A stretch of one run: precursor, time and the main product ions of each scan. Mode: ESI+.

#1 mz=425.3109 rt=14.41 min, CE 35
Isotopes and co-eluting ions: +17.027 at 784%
strong (>30%): 151.0759 82.9248 154.0679 180.9816 121.9741

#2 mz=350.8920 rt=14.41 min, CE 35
strong (>30%): 90.9762 282.9042
medium (5-30%): 213.0577 296.1307 69.0778 78.0112

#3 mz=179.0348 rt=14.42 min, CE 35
strong (>30%): 73.0282 136.0210 138.9923 164.0401
medium (5-30%): 69.9434 118.8787 98.9836 105.0534

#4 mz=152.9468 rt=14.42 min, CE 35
strong (>30%): 108.0439 107.0004 130.0161 102.0216 112.0263

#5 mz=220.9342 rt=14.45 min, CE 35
strong (>30%): 90.9764 83.0750 175.1656
medium (5-30%): 79.8966 144.8262 179.1413 105.0643

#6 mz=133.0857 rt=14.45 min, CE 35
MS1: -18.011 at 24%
strong (>30%): 70.8737 61.2815

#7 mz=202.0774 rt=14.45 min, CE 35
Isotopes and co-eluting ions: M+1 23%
strong (>30%): 202.0773
weak (<5%): 102.0910 114.8758 114.9008 53.9259 63.8931 98.8582 104.9877 148.0395 94.9050 102.1131

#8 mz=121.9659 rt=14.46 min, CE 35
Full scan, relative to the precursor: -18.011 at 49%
strong (>30%): 94.0648 93.0570 80.0492 62.9287 53.0382 107.9612

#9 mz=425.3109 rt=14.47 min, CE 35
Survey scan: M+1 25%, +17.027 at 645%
strong (>30%): 119.9920 106.0599 383.7688 144.9632 151.0192 392.8054 86.9347

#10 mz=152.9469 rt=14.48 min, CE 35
strong (>30%): 107.0005 102.0217 108.0437 130.0164 71.0133 62.0320 100.0850

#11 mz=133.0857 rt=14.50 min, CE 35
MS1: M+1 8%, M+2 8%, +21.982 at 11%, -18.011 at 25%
strong (>30%): 108.2738 69.8146 95.8267 89.2610 72.8259 87.7393 95.4016 70.0665 86.5458 90.9408 88.3138

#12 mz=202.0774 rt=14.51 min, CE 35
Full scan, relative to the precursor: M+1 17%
strong (>30%): 202.0773
weak (<5%): 164.8196 102.0910 110.0731 54.0796

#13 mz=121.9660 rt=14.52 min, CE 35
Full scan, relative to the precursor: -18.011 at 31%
strong (>30%): 94.0649 93.0568 80.0492 62.9288 60.0300 109.0818 108.0485
medium (5-30%): 119.1623

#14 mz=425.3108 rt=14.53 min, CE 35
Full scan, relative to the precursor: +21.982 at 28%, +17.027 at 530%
strong (>30%): 324.0263 74.9983 76.8888 127.8253 119.9642

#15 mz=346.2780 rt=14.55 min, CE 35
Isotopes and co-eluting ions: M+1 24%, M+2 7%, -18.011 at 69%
strong (>30%): 304.2296 93.0363 117.0726
medium (5-30%): 75.0257 90.9291 232.2805 305.6692 344.2006 71.9823 199.2084 249.2383 228.8680 116.0520

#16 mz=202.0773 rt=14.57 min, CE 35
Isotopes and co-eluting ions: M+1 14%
strong (>30%): 202.0772
weak (<5%): 102.0910 137.1318 71.0920

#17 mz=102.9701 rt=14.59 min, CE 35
strong (>30%): 86.0597
medium (5-30%): 59.0367 83.5630 52.3636 77.6550 61.8157

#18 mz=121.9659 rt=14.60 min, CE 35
strong (>30%): 94.0648 93.0571 80.0493 99.1050

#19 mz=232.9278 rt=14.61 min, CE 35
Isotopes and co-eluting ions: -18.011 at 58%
strong (>30%): 84.9994 102.8679 57.0287 221.1263 54.9589 54.0786 101.9915 144.9303

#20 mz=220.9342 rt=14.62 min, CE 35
strong (>30%): 90.9762
medium (5-30%): 213.0672 137.0383 151.1041

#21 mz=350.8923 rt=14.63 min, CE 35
strong (>30%): 173.4615 90.9765
medium (5-30%): 244.4121 112.5749 88.3882 206.4120 101.5499

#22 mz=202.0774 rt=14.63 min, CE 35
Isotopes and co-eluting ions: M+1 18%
strong (>30%): 202.0772
medium (5-30%): 173.4591
weak (<5%): 173.0887 102.7034 110.6422 71.8330 55.1281 77.6774

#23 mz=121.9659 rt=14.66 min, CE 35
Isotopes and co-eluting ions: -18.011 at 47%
strong (>30%): 94.0648 80.0493 93.0571 119.9179
medium (5-30%): 110.9779

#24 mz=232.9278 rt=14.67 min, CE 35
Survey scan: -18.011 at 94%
strong (>30%): 173.4587 75.0563 118.2068 180.6929 118.6313 136.8578 164.6942 208.6705 87.6013 64.5204 89.1501

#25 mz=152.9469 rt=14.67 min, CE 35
strong (>30%): 107.0005 130.0167 126.0548 102.0214 88.9899 125.0706 108.0438 70.0857 116.0238

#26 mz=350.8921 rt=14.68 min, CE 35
strong (>30%): 90.9763 282.9046 89.0593 151.0966 107.0381 321.2782 109.9632 125.8620 62.9172

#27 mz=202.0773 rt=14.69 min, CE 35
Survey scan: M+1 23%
strong (>30%): 202.0772
medium (5-30%): 173.4615 147.3625 147.3713 147.3519 147.3431 147.3805
weak (<5%): 93.5943 81.7856 72.0738 169.3008 160.8755 64.6217 140.4821 113.3614 68.5702 59.4870 134.3825 141.2857

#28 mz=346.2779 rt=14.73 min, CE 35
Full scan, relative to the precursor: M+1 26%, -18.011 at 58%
strong (>30%): 304.2297 93.0363 75.0258 117.0726
medium (5-30%): 116.0520 264.0216 222.8055 107.1477 84.0319

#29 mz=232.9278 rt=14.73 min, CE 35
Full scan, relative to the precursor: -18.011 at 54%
strong (>30%): 98.0967 215.0805 68.9336 207.9262

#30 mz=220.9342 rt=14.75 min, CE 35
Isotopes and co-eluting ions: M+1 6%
strong (>30%): 90.9763 142.1734 158.9908
medium (5-30%): 92.0127

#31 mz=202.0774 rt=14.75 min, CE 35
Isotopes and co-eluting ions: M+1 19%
strong (>30%): 202.0772
weak (<5%): 102.0909 119.9305 159.1765 136.0766

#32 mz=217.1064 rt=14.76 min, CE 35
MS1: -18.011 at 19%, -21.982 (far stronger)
strong (>30%): 217.1042 155.0700 139.0148 189.9250 167.8911 111.0435 97.9092 124.8362

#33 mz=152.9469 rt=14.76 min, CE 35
strong (>30%): 130.0165 102.0216 71.9065 83.1136 82.0984 77.9885

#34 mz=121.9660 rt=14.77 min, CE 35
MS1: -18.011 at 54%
strong (>30%): 80.0491 94.0647 62.9288 57.9682 96.9453 93.0569 107.9533 105.0499 64.9453

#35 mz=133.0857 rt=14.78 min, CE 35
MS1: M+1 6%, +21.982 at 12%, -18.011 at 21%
strong (>30%): 62.4462 108.3140 77.6322

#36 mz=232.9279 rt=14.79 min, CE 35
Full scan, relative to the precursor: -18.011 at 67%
strong (>30%): 101.1407 196.8864 120.0419 71.0640

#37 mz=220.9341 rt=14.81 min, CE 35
strong (>30%): 90.9763
medium (5-30%): 142.8118 178.2031 102.0424

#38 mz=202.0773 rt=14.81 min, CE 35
strong (>30%): 202.0773
medium (5-30%): 173.4619
weak (<5%): 68.6000 102.0911 59.8321 116.9512 69.1243 89.8241 103.5117

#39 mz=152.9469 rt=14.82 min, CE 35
strong (>30%): 107.0005 102.0217 130.0163 57.0333 110.1209 58.0436 66.9122 123.1631

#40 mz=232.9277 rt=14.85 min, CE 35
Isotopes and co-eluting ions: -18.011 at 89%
strong (>30%): 215.0806 167.1915 190.0916 157.0746 68.0483 58.9199

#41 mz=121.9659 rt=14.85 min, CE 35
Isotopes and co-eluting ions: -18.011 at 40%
strong (>30%): 93.0570 94.0648 75.1074
medium (5-30%): 62.9290 85.9665

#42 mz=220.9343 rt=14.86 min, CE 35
strong (>30%): 173.4594 90.9764
medium (5-30%): 74.2713 133.0624 68.1330 97.5822 179.5538 81.1467 144.5983 75.8053 183.4644 65.0046

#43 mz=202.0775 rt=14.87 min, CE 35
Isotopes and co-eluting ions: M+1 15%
strong (>30%): 202.0773
weak (<5%): 102.0912 182.8896 194.1143

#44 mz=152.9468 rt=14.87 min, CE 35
strong (>30%): 130.0165 107.0005 102.0216 112.9636 88.0317 99.0073 70.9910 76.9268 126.0859

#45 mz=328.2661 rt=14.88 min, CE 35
strong (>30%): 93.0363 98.9838 75.0258 117.0727
medium (5-30%): 89.0594 318.7343 137.8796 122.1591 96.0543 97.0178 181.1019

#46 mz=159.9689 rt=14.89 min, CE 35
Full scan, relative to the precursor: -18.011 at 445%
strong (>30%): 92.0523 75.0257 93.0364

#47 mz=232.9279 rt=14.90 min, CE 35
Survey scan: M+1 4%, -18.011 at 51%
strong (>30%): 193.1728 144.1814 218.1875 59.9378 212.2283 60.0306 119.9241 117.8678 58.0131

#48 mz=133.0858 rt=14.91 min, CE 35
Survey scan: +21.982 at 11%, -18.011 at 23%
strong (>30%): 72.0805 82.9092 95.2344 88.3867 78.2342 88.3486 66.6545

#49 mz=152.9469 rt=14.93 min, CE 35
strong (>30%): 107.0003 102.0215 130.0166 125.0706 52.9946

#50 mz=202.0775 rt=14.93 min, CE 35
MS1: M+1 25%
strong (>30%): 202.0773
weak (<5%): 117.8987 102.0908 65.9669

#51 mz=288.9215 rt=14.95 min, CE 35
strong (>30%): 171.1378 57.0697 90.9763 237.9079 220.9336

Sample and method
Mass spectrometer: Obitrap ID-X Tribrid
Sample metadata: run type: pooled QC; method: HILIC, positive ESI, metabolomics; material: Bone
Data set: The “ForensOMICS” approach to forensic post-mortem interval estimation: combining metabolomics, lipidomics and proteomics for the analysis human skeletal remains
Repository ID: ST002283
